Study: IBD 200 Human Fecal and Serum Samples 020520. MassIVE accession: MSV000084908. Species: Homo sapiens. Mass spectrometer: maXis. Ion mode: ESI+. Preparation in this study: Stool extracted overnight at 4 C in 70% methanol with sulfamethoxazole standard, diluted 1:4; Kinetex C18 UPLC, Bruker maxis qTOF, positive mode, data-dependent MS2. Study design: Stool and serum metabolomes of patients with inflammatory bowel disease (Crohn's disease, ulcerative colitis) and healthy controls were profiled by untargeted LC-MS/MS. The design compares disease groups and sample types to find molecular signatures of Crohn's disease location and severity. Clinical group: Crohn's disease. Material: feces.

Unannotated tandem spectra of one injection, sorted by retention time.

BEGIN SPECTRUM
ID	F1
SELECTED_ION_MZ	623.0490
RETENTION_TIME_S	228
# Mass;RA
289.9424;7
331.9537;10
351.9597;7
353.9544;5
393.9710;17
413.9775;11
415.9743;12
455.9874;19
457.9875;5
475.9956;21
477.9877;36
540.0060;100
541.0089;11
558.0182;32
END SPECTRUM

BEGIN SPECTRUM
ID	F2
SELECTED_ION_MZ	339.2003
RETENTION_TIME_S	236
# Mass;RA
84.9567;4
136.0753;64
137.0796;3
163.0316;4
164.0688;100
165.0758;3
182.0803;12
END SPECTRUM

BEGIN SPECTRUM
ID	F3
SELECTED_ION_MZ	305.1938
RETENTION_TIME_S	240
# Mass;RA
95.0851;28
96.0437;9
108.0809;39
110.0964;13
120.0788;34
121.0877;39
124.0748;40
138.0909;13
162.0918;11
167.0893;8
172.1132;6
180.1008;100
181.1059;11
245.1655;13
END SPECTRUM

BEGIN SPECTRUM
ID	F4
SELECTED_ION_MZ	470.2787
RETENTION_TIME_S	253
# Mass;RA
110.0702;8
134.0947;4
136.0819;4
156.0735;12
166.0870;18
180.0984;6
181.0893;4
208.1001;4
285.1546;10
343.1607;7
344.1771;32
345.1805;100
346.1855;25
468.3089;4
END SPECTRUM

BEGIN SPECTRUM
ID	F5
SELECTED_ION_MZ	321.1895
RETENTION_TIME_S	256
# Mass;RA
83.0856;28
95.0869;6
106.0654;6
108.0800;100
126.0892;22
136.0748;76
137.0783;9
148.0758;21
150.0910;53
166.0834;6
168.1007;31
178.0844;10
196.0953;6
241.1328;6
END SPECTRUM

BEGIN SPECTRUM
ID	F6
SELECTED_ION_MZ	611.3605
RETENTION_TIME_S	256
# Mass;RA
301.1504;9
302.1423;4
329.1452;6
343.1647;12
344.1720;38
345.1766;10
466.2409;6
467.2387;5
468.2495;100
469.2542;41
470.2603;5
593.3323;59
594.3394;31
595.3434;5
END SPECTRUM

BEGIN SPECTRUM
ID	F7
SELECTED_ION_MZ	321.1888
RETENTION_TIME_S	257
# Mass;RA
83.0852;23
105.0710;7
106.0660;7
108.0801;100
122.0948;8
126.0887;9
136.0746;80
137.0773;9
148.0769;17
150.0905;75
168.1015;48
178.0830;8
196.0968;18
233.1626;7
END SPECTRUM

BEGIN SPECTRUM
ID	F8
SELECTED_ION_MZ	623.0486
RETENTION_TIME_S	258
# Mass;RA
331.9533;6
351.9601;8
393.9703;19
413.9784;9
415.9732;13
455.9885;20
457.9830;7
466.2332;6
475.9923;19
477.9887;34
540.0065;100
541.0087;9
558.0176;25
559.0207;5
END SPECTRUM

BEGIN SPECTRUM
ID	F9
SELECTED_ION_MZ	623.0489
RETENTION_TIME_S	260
# Mass;RA
290.9292;6
331.9539;9
351.9614;6
393.9700;18
413.9762;10
415.9734;17
455.9873;13
457.9840;6
466.2350;6
475.9941;19
477.9882;41
540.0064;100
541.0062;11
558.0159;37
END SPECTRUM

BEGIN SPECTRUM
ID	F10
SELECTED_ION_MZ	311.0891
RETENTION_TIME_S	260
# Mass;RA
65.0382;6
92.0487;39
108.0439;57
109.0469;5
127.0492;7
141.0528;9
154.0601;14
156.0105;21
156.0759;100
157.0794;5
173.0571;9
218.0230;9
230.0800;5
245.1022;9
END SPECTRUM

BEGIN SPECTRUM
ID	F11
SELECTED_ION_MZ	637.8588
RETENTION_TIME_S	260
# Mass;RA
70.0652;10
229.1532;16
326.1294;7
333.0627;11
341.2129;6
345.1568;6
355.1587;5
365.1568;5
435.0659;6
470.2397;6
510.2224;42
511.2284;21
635.3088;100
636.3120;35
END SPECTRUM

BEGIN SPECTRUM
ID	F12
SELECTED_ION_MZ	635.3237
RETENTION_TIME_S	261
# Mass;RA
121.0824;5
181.0991;6
197.1393;5
229.1562;10
323.1499;5
343.1303;7
344.1280;11
345.1539;6
474.2087;6
509.2117;8
510.2238;100
511.2250;39
512.1868;6
512.2335;5
END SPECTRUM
